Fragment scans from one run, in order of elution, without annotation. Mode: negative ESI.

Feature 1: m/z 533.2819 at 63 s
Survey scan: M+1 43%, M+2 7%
489.266 100
474.239 42
461.234 1
460.223 1

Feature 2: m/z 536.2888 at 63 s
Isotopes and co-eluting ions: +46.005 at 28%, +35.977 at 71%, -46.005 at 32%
489.266 100
474.245 62
533.261 31
492.276 5
460.226 3
446.214 2
461.240 2
470.259 2
477.255 2
194.010 2
119.978 1
122.978 1
124.003 1
463.237 1
473.248 1
488.262 1
490.280 1

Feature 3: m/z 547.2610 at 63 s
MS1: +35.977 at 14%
194.012 100
503.243 88
475.215 55
485.230 44
492.267 33
122.981 22
129.055 22
460.214 22
474.205 22
488.222 22
529.222 22
536.261 22
78.921 11
80.919 11
119.983 11
147.017 11
270.931 11
276.088 11
330.020 11
459.262 11
461.189 11
476.205 11

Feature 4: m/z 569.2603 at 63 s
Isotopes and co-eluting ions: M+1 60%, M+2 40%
533.252 100
489.266 73
547.238 11
78.917 7
122.974 7
129.058 7
194.012 7
474.248 7
485.239 7
525.228 7
116.919 4
140.987 4
445.232 4
475.209 4
488.172 4
503.250 4
533.498 4
547.067 4
446.208 3
459.060 3
460.242 3
461.056 3

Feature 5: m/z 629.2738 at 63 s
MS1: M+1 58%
533.255 100
489.260 42
122.972 4
129.058 4
177.035 4
474.239 4
78.919 2
150.024 2
194.020 2
378.171 2
461.234 2
531.579 2
555.232 2
569.224 2
572.205 2
602.207 2
611.138 2
80.921 2
95.023 2
116.927 2
119.978 2
187.062 2

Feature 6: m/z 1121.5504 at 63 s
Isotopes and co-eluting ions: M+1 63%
587.225 100
533.261 38
489.269 9
588.223 4
461.231 2
474.233 2
511.219 2
585.421 2
587.337 2
587.575 2
1089.508 2
46.054 2
122.977 2
175.032 2
194.016 2
195.016 2
210.008 2
238.229 2
322.161 2
335.768 2
411.502 2
419.134 2

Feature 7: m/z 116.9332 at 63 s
99.928 100
116.930 4

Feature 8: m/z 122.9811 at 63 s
79.958 100
94.981 1

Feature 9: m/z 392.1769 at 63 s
312.154 100
124.012 80
127.051 80
61.987 40
80.964 40
99.011 40
122.974 40
129.053 40
194.009 40
237.127 40
255.227 40
256.229 40
332.074 40
78.927 20
79.960 20
91.059 20
96.962 20
106.975 20
135.031 20
152.071 20
164.044 20
196.003 20

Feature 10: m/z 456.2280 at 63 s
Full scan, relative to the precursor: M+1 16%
122.982 100
392.212 100
438.197 75
79.959 50
119.978 25
124.012 25
129.060 25
194.007 25
196.014 25
239.003 25
259.073 25
304.087 25
312.149 25
318.091 25
332.020 25
333.094 25
387.163 25
412.138 25
426.152 25
289.091 21
292.054 21
297.226 21

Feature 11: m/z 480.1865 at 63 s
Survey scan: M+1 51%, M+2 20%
122.977 100
456.199 11
79.962 8
94.982 6
99.013 4
124.012 4
129.058 4
194.015 4
240.999 4
96.958 2
112.951 2
119.971 2
147.014 2
169.075 2
448.191 2
61.991 2
63.965 2
78.920 2
80.913 2
91.060 2
113.063 2
275.105 2

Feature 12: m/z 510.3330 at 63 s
122.974 100
317.207 75
434.173 75
119.974 50
124.011 50
194.019 50
478.156 50
78.921 25
79.960 25
80.911 25
112.954 25
129.060 25
147.005 25
152.998 25
189.175 25
233.036 25
241.006 25
242.054 25
245.017 25
251.043 25
277.096 25
285.031 25

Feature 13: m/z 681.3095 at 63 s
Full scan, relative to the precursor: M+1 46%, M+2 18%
147.010 100
99.008 72
122.975 7
124.970 7
510.321 7
46.997 5
194.013 5
533.243 5
79.962 2
119.978 2
123.976 2
129.050 2
147.901 2
195.006 2
474.243 2
489.254 2
510.182 2
517.198 2
71.010 2
94.987 2
102.008 2
154.883 2

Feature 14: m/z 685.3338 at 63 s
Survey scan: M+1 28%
555.237 100
533.250 15
147.012 11
129.058 7
99.008 4
151.013 4
489.257 4
536.269 4
566.255 4
667.226 4
681.241 4
78.917 3
112.953 3
119.044 3
119.977 3
181.139 3
186.126 3
190.085 3
194.009 3
200.043 3
242.058 3
553.348 3

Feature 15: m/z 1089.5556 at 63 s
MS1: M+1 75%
555.234 100
556.241 4
537.196 2
555.025 2
685.223 2
1086.076 2
326.070 2
411.015 2
511.493 2
530.110 2
533.246 2
533.983 2
553.463 2
554.208 2
555.684 2
556.042 2
557.229 2
559.012 2
560.684 2
566.248 2
568.863 2
591.904 2

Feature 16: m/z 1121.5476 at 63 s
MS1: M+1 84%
587.236 100
1089.511 9
555.234 9
543.229 4
511.207 3
588.224 3
483.199 1
513.233 1
533.230 1
556.234 1
585.405 1
586.228 1
587.369 1
589.216 1
590.465 1
1090.471 1
310.136 1
329.888 1
333.961 1
346.049 1
460.230 1
510.251 1

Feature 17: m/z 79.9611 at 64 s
63.963 100
65.643 21

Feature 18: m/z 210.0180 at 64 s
79.957 100
80.964 42
41.998 42
149.987 28
106.981 23
61.991 5
94.982 3
96.966 3
102.020 3
108.993 3
60.016 1
64.973 1
82.956 1
86.028 1
88.002 1
93.974 1
98.008 1
103.018 1
122.036 1
122.974 1
90.036 1
93.031 1

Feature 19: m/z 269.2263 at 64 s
122.977 100
79.958 51
80.965 17
94.980 17
194.011 17
242.045 17
99.008 11
124.005 11
143.074 11
150.020 11
251.201 11
59.016 6
97.006 6
111.043 6
117.011 6
137.044 6
159.036 6
161.040 6
195.018 6
197.195 6
221.068 6
225.239 6

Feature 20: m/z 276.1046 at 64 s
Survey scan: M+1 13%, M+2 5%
124.008 100
168.103 27
79.958 17
233.038 13
80.965 7
218.012 7
41.998 5
106.986 2
150.095 2
194.019 2
61.991 1
122.974 1
153.017 1

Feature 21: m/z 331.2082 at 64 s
83.047 100
124.012 100
161.131 100
249.059 100
59.016 67
78.921 67
79.957 67
80.963 67
91.057 67
97.065 67
98.959 67
119.977 67
122.971 67
129.058 67
135.041 67
217.166 67
241.154 67
269.200 67
313.063 67
159.072 33
173.082 33
177.041 33

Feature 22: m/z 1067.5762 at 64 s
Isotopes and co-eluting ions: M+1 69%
533.256 100
511.223 7
483.212 2
489.270 1
534.263 1
543.242 1

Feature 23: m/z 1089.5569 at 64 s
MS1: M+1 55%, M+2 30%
533.256 100
1067.534 31
555.237 29
489.261 2
556.241 2
1068.131 2
1068.535 2

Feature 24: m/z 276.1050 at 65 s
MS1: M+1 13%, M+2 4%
124.007 100
168.100 32
79.958 29
233.037 13
80.964 11
41.997 5
218.009 5
106.979 4
194.016 3
59.012 1
61.991 1

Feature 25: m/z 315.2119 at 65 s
119.977 100
161.130 17
255.228 10
73.030 7
79.959 7
99.009 7
109.066 7
223.028 7
283.259 7
42.001 3
46.996 3
59.020 3
80.966 3
91.057 3
93.020 3
94.986 3
111.048 3
122.975 3
124.007 3
129.061 3
146.988 3
149.005 3

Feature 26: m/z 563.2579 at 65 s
519.238 100
177.037 60
122.978 48
147.014 36
402.179 36
449.199 36
459.220 36
475.240 36
492.223 36
501.228 36
545.221 36
61.990 24
242.075 24
386.181 24
407.191 24
433.157 24
448.231 24
476.190 24
477.233 24
490.202 24
276.102 12
289.112 12

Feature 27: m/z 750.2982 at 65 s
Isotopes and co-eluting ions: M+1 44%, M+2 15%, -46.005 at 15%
194.010 100
215.999 13
563.241 13
122.974 5
78.917 3
79.954 3
124.003 3
150.023 3
187.990 3
330.147 3
459.196 3
475.221 3
476.181 3
490.174 3
492.251 3
503.202 3
519.238 3
533.245 3
536.222 3
545.228 3
64.971 2
203.181 2

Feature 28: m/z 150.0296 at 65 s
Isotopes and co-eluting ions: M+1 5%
79.958 100
41.998 34
80.964 22
48.995 2
95.953 2
63.964 1
150.031 1

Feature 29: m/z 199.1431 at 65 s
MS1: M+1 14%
69.033 100
42.002 13
79.961 13
80.967 13
96.956 13
109.065 13
63.963 6
67.019 6
83.048 6
99.989 6
111.083 6
122.972 6
135.049 6
138.973 6
139.079 6
45.992 5
48.991 5
51.022 5
59.017 5
69.943 5
73.008 5
75.992 5

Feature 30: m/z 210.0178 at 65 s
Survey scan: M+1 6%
79.956 100
41.999 95
80.964 57
149.990 47
106.980 36
112.997 8
61.990 6
94.981 6
78.989 4
86.024 4
93.971 4
102.015 4
109.003 4
59.014 2
63.962 2
81.954 2
88.007 2
96.954 2
113.986 2
135.016 2
87.003 2
93.031 2

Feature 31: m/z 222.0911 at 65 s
79.956 100
80.964 24
106.982 17
124.006 13
59.013 10
114.095 6
158.116 6
60.019 4
61.988 4
99.009 4
150.059 4
156.100 4
194.020 4
195.014 4
41.997 2
43.002 2
64.968 2
67.029 2
68.012 2
73.027 2
78.913 2
94.975 2

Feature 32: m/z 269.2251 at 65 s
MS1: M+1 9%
122.975 100
79.955 26
94.985 16
59.014 10
124.976 10
143.070 10
222.093 10
242.043 10
251.196 10
43.016 5
80.966 5
99.008 5
106.983 5
113.003 5
114.094 5
115.040 5
122.023 5
124.014 5
136.004 5
179.043 5
180.998 5
197.200 5

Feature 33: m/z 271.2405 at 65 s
122.977 100
124.006 100
79.960 67
80.966 67
96.963 67
99.079 67
124.965 67
155.149 67
225.218 67
44.999 33
59.014 33
71.048 33
81.957 33
85.009 33
101.031 33
135.065 33
163.045 33
173.039 33
183.109 33
235.198 33
253.216 33
269.208 33

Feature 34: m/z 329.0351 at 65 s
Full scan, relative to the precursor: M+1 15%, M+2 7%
135.031 100
96.959 26
92.025 7
249.063 4
99.007 2
192.978 2
267.179 2
79.956 2
80.964 2
113.027 2
122.977 2
177.042 2
41.002 1
59.013 1
69.034 1
85.032 1
111.046 1
119.058 1
121.100 1
129.053 1
147.012 1
150.024 1

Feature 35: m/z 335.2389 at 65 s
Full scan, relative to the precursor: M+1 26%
135.032 100
79.955 36
124.007 36
125.094 36
139.109 36
205.157 36
43.019 24
57.037 24
80.966 24
95.048 24
97.008 24
99.009 24
108.057 24
113.093 24
123.080 24
127.075 24
129.053 24
137.058 24
141.092 24
153.092 24
155.066 24
169.089 24

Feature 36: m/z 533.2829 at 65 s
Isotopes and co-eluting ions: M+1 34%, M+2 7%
489.263 100
474.242 39
461.234 2
460.220 1

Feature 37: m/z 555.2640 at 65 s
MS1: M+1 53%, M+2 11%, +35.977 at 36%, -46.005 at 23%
489.269 100
474.242 41
533.258 34
460.229 6
461.219 3
122.974 1
445.252 1
446.219 1

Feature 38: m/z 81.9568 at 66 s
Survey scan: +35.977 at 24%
81.958 100

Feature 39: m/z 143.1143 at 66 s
81.952 100
80.917 34
96.976 26
41.998 21
124.976 16
41.003 11
40.017 5
44.999 5
57.979 5
59.018 5
66.966 5
79.964 5
53.006 5
57.035 5
60.016 5
66.003 5
69.035 5
72.990 5
81.031 5
94.989 5
98.934 5
100.929 5

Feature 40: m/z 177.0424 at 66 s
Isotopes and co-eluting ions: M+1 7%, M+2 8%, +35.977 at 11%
79.958 100
80.965 84
150.023 59
41.997 8
106.979 4

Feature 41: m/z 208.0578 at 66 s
41.999 100
79.956 64
80.964 22
122.977 18
94.984 13
112.054 13
150.024 13
45.003 9
45.993 9
59.015 9
106.979 9
108.975 9
124.003 9
164.057 9
176.000 9
82.962 4
88.044 4
96.049 4
108.021 4
109.997 4
120.993 4
136.004 4

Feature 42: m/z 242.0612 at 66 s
124.007 100
79.956 41
106.979 9
80.965 7
41.999 1

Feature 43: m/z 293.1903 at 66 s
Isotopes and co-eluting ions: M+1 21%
122.975 100
221.149 71
96.963 49
236.104 45
220.149 36
79.955 21
99.007 21
59.013 14
78.918 14
80.965 14
94.978 14
124.012 14
129.053 14
130.059 14
139.056 14
150.021 14
171.106 14
208.043 14
217.041 14
275.167 14
61.994 7
71.012 7

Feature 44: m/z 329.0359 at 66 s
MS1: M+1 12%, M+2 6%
135.031 100
96.960 22
249.063 9
92.025 6
192.980 4
80.965 3
99.008 3
129.059 2
267.172 2
79.958 2
113.027 2
161.059 2
319.136 2
44.996 1
59.015 1
69.034 1
83.051 1
147.012 1
177.035 1
191.056 1
205.056 1
215.147 1

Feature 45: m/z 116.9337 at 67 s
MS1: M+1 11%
99.926 100
116.930 6

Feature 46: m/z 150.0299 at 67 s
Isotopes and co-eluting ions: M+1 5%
79.956 100
80.965 47
41.999 41
48.993 4
63.958 4
99.928 3
49.996 2
64.972 2
93.970 2

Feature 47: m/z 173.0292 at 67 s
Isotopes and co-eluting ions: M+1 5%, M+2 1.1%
41.999 100
112.999 15
97.003 3
97.989 1

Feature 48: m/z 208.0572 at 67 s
79.956 100
42.002 46
122.975 42
80.967 19
94.982 19
59.016 11
96.048 11
112.049 11
45.991 7
61.989 7
82.961 7
106.983 7
110.002 7
119.977 7
124.012 7
176.008 7
69.036 4
100.071 4
128.071 4
136.004 4
138.001 4
144.018 4

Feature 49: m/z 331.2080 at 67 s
135.029 100
59.013 42
80.965 33
269.199 33
79.959 25
92.025 25
98.956 25
217.159 25
61.987 17
96.963 17
97.068 17
113.029 17
124.015 17
136.040 17
137.030 17
147.118 17
149.098 17
189.126 17
194.006 17
221.151 17
227.137 17
243.036 17

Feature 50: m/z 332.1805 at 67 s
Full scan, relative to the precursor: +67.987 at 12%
305.156 100
124.007 14
79.955 7
80.965 7
270.194 5
87.060 3
127.049 3
129.051 3
135.026 3
136.042 3
150.019 3
217.161 3
61.986 2
96.990 2
98.023 2
106.980 2
112.081 2
122.975 2
176.002 2
192.036 2
193.162 2
194.010 2

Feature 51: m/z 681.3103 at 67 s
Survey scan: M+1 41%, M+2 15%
147.010 100
99.008 82
122.974 10
123.984 5
124.970 5
46.997 2
177.031 2
194.006 2
194.998 2
255.228 2
533.232 2
59.015 2
71.013 2
80.965 2
96.978 2
99.138 2
102.965 2
106.979 2
115.077 2
253.203 2
315.259 2
323.168 2

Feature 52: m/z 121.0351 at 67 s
79.956 100
92.027 31
59.013 28
80.957 22
93.031 7
91.020 5
108.019 5
41.007 3
63.962 2
65.037 2
77.041 2
95.016 2
43.002 1
48.993 1
59.961 1
66.000 1
67.016 1
70.004 1
78.976 1
81.961 1

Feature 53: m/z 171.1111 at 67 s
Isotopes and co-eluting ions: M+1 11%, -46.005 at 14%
41.999 100
80.966 100
95.949 100
96.962 100
111.085 100
141.052 100
47.009 50
57.035 50
59.015 50
79.963 50
83.989 50
121.030 50
143.063 50
153.085 50
55.027 43
56.051 43
65.999 43
68.997 43
71.013 43
73.029 43
75.008 43
76.971 43

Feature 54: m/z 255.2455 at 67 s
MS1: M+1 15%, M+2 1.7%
41.997 100
113.000 80
80.918 60
61.988 40
79.961 40
97.005 40
97.984 40
59.013 20
85.000 20
124.007 20
125.019 20
147.061 20
166.017 20
173.019 20
175.060 20
179.018 20
183.177 20
237.148 20
65.040 17
68.998 17
71.011 17
78.927 17

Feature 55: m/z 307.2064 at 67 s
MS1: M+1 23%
122.975 100
59.012 75
109.065 75
124.007 75
127.075 75
283.268 75
79.960 50
80.966 50
99.011 50
111.045 50
123.084 50
167.107 50
179.112 50
193.127 50
195.139 50
218.009 50
245.190 50
289.186 50
89.021 25
95.049 25
98.029 25
110.041 25

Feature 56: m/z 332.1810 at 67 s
305.154 100
80.966 9
124.007 9
79.955 6
122.975 6
59.014 4
98.022 4
106.980 4
129.056 4
178.018 4
194.018 4
224.095 4
314.190 4
57.036 2
61.985 2
95.027 2
97.067 2
98.958 2
109.057 2
110.004 2
121.978 2
126.012 2

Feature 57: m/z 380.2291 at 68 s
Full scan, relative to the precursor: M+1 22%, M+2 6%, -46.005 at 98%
124.009 100
194.012 54
122.974 43
80.962 32
305.158 32
59.014 21
61.988 21
79.959 21
99.009 21
150.026 21
152.005 21
190.057 21
210.006 21
272.096 21
284.265 21
73.007 11
94.984 11
106.985 11
119.978 11
129.055 11
147.012 11
167.020 11

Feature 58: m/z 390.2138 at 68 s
124.007 100
380.215 64
194.010 50
372.109 50
79.956 30
80.965 30
152.000 30
244.049 30
61.987 20
173.023 20
195.022 20
215.997 20
266.068 20
346.176 20
59.016 10
95.953 10
96.963 10
99.014 10
106.985 10
110.019 10
113.002 10
119.978 10

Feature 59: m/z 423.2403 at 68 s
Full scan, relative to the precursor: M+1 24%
200.140 100
385.243 63
122.977 50
124.009 38
379.171 38
79.955 25
119.974 25
194.014 25
353.224 25
390.202 25
46.995 13
80.965 13
84.013 13
99.005 13
147.010 13
169.097 13
173.021 13
195.008 13
196.010 13
201.135 13
207.134 13
208.015 13

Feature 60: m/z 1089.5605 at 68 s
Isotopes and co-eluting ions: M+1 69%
555.239 100
194.010 9
385.246 9
423.209 4
106.041 4
141.097 4
156.018 4
169.095 4
203.999 4
223.095 4
244.062 4
251.040 4
268.215 4
287.072 4
311.217 4
338.136 4
342.208 4
351.312 4
359.232 4
361.109 4
363.881 4
405.067 4

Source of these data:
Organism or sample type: Haliotis discus hannai
MS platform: ABI Sciex 5600 TripleTOF
Study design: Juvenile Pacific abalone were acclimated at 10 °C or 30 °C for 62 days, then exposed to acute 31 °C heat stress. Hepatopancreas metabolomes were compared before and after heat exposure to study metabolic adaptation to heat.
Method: negative ion mode, HILIC
Material: hepatopancreas
Treatment: 31 °C acute heat for 3 hours
Acclimation: 30 °C for 62 days
Sample: heat exposure: group H exposure to 31°C for 3hours
Project: Metabolomics Adaptation of Juvenile Pacific Abalone Haliotis discus hannai to Heat Stress
